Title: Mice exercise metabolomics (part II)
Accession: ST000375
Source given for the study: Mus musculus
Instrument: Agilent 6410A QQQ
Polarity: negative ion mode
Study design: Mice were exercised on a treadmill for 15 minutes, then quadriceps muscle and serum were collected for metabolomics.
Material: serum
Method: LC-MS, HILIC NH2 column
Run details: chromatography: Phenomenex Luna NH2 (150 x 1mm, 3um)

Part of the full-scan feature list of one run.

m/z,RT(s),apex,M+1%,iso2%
286.917,1230,1.1e4,-,-
194.942,1234,4.5e3,-,-
312.912,1237,2.0e3,-,-
176.934,1241,1.9e3,-,-
247.056,1243,2.3e3,-,-
194.939,1245,5.0e3,-,-
310.909,1246,2.3e3,-,-
122.974,1249,1.9e3,-,-
173.963,1250,5.3e3,-,-
292.897,1250,4.0e3,21,-
247.052,1250,2.4e3,-,-
338.902,1253,1.9e3,-,-
364.895,1255,2.3e3,-,-
186.979,1255,2.3e3,-,-
285.105,1255,2.0e3,-,-
255.238,1261,3.7e3,-,-
233.929,1265,3.6e3,-,-
247.054,1268,2.4e3,-,-
172.963,1270,4.3e4,-,-
310.907,1273,2.6e3,-,-
287.917,1273,1.9e3,-,-
337.903,1276,2.3e3,-,-
258.927,1281,6.0e3,-,-
116.968,1282,4.2e3,-,-
255.238,1282,3.4e3,-,-
285.105,1289,2.3e3,-,-
232.930,1292,1.9e4,-,-
310.908,1292,2.5e3,-,-
288.917,1293,4.8e3,-,-
335.907,1295,2.5e3,-,-
233.051,1295,2.2e3,-,-
134.979,1296,1.9e3,-,-
208.940,1297,1.1e4,-,-
247.054,1298,2.4e3,-,-
176.052,1298,2.4e3,-,-
154.953,1299,2.7e4,-,-
258.927,1302,6.6e3,20,-
176.049,1303,2.9e3,-,-
174.961,1304,5.0e3,9,-
292.897,1305,4.1e3,-,-
440.876,1306,1.9e3,-,-
207.075,1307,1.1e4,-,-
136.942,1307,7.4e3,-,-
258.926,1312,7.1e3,-,-
247.052,1313,2.5e3,-,-
208.073,1313,2.4e3,-,-
176.051,1315,2.6e3,-,-
174.960,1318,5.0e3,-,-
335.906,1321,2.5e3,-,-
210.936,1323,5.0e3,-,-
134.977,1323,1.9e3,-,-
286.917,1328,9.1e3,-,-
337.903,1328,2.5e3,-,-
214.919,1329,2.0e3,-,-
233.928,1332,3.4e3,-,-
134.976,1332,2.0e3,-,-
233.049,1336,2.3e3,-,-
312.912,1338,2.7e3,-,-
396.871,1344,3.2e3,-,-
134.978,1348,1.9e3,-,-
310.907,1349,2.5e3,-,-
208.075,1353,2.6e3,-,-
186.981,1353,2.4e3,-,-
255.238,1355,3.4e3,-,-
234.929,1357,3.0e3,-,-
194.942,1358,5.3e3,-,-
310.909,1358,2.4e3,-,-
174.961,1361,5.3e3,-,-
233.930,1361,3.6e3,-,-
210.937,1363,4.7e3,-,-
232.930,1366,1.9e4,-,-
186.977,1368,2.7e3,-,-
257.929,1368,2.2e3,-,-
232.928,1369,1.9e4,-,-
207.076,1374,1.1e4,-,-
136.943,1374,7.6e3,-,-
288.918,1374,3.8e3,-,-
208.075,1377,2.6e3,-,-
116.968,1381,4.6e3,-,-
285.052,1382,2.1e3,-,-
247.054,1383,2.5e3,-,-
272.889,1383,2.1e3,-,-
285.104,1384,2.4e3,-,-
194.944,1389,5.8e3,-,-
207.074,1390,1.2e4,-,-
176.935,1390,2.2e3,-,-
247.054,1395,2.4e3,-,-
358.885,1396,1.9e3,-,-
288.916,1402,4.3e3,-,-
257.930,1405,2.3e3,-,-
186.979,1406,2.7e3,-,-
172.964,1408,5.4e4,-,-
247.053,1413,2.5e3,-,-
233.050,1414,2.4e3,-,-
338.901,1420,2.4e3,-,-
194.943,1421,6.0e3,-,-
233.048,1422,2.5e3,-,-
156.953,1423,3.7e3,-,-
258.926,1425,9.0e3,-,-
214.919,1425,2.1e3,19,-
259.926,1426,1.9e3,-,-
336.904,1427,1.2e4,-,-
174.961,1432,5.8e3,-,-
257.930,1432,2.6e3,-,-
208.074,1435,2.8e3,-,-
134.978,1437,2.2e3,-,-
176.935,1437,1.9e3,-,-
207.074,1440,1.2e4,-,-
440.877,1440,2.3e3,-,-
173.963,1441,7.4e3,-,-
310.907,1442,3.1e3,-,-
156.953,1443,3.6e3,-,-
288.915,1450,4.3e3,-,-
335.906,1452,3.1e3,-,-
314.909,1454,2.0e3,-,-
233.049,1456,2.5e3,-,-
98.957,1456,2.2e3,-,-
285.053,1458,1.9e3,-,-
208.076,1459,2.3e3,-,-
208.074,1468,2.7e3,-,-
136.942,1469,9.3e3,-,-
396.869,1469,4.9e3,-,-
233.051,1471,2.3e3,-,-
208.940,1474,1.1e4,-,-
214.918,1476,2.0e3,-,-
337.903,1477,3.2e3,-,-
214.921,1477,2.0e3,-,-
186.979,1479,3.0e3,-,-
233.050,1482,2.5e3,-,-
247.053,1485,2.9e3,-,-
155.952,1486,4.5e3,-,-
474.846,1489,2.5e3,-,-
292.896,1490,5.4e3,-,-
255.238,1493,3.2e3,-,-
134.978,1493,1.9e3,-,-
176.936,1493,1.9e3,-,-
330.923,1494,2.0e3,-,-
208.075,1496,2.5e3,-,-
335.907,1498,3.4e3,-,-
258.927,1500,9.1e3,-,-
233.930,1501,4.1e3,-,-
259.926,1502,1.9e3,-,-
247.056,1503,3.2e3,-,-
156.953,1508,3.7e3,-,-
210.936,1509,5.1e3,-,-
134.978,1510,1.9e3,-,-
174.962,1511,5.9e3,-,-
285.105,1512,1.9e3,-,-
176.050,1513,3.3e3,-,-
230.922,1513,2.0e3,-,-
214.919,1514,2.0e3,-,-
292.894,1522,5.0e3,-,-
210.934,1523,4.9e3,-,-
233.928,1523,3.7e3,-,-
210.936,1530,5.2e3,-,-
233.050,1536,2.5e3,-,-
286.917,1538,9.5e3,-,-
247.052,1540,3.0e3,-,-
230.920,1542,1.9e3,-,-
175.050,1543,2.2e4,-,-
156.953,1543,3.7e3,-,-
155.955,1543,3.3e3,-,-
285.102,1544,2.1e3,-,-
364.894,1547,2.2e3,-,-
210.939,1549,4.5e3,-,-
174.964,1550,5.3e3,-,-
156.957,1552,3.3e3,-,-
310.907,1553,3.0e3,-,-
207.077,1554,1.3e4,-,-
214.919,1556,2.0e3,-,-
259.927,1559,2.0e3,-,-
233.930,1560,3.7e3,-,-
210.936,1562,5.3e3,13,-
337.905,1562,2.8e3,-,-
292.898,1564,4.7e3,-,-
330.925,1565,2.3e3,-,-
176.935,1570,2.0e3,-,-
233.050,1571,2.3e3,-,-
234.930,1574,3.5e3,-,-
232.930,1577,2.2e4,-,-
230.923,1584,2.5e3,-,-
314.911,1585,1.9e3,-,-
312.913,1590,3.8e3,-,-
176.049,1590,2.7e3,-,-
214.921,1594,1.9e3,-,-
247.054,1597,3.6e3,-,-
186.980,1602,3.1e3,-,-
285.053,1605,2.2e3,-,-
154.953,1606,3.4e4,-,-
194.945,1606,4.6e3,-,-
172.963,1607,5.9e4,-,-
156.955,1609,3.5e3,-,-
208.941,1611,1.5e4,-,-
210.939,1611,6.8e3,-,-
174.067,1613,1.9e3,-,-
286.919,1614,1.0e4,-,-
449.296,1614,2.8e3,24,18
330.987,1615,1.9e3,-,-
208.079,1618,3.2e3,-,-
285.055,1618,2.3e3,-,-
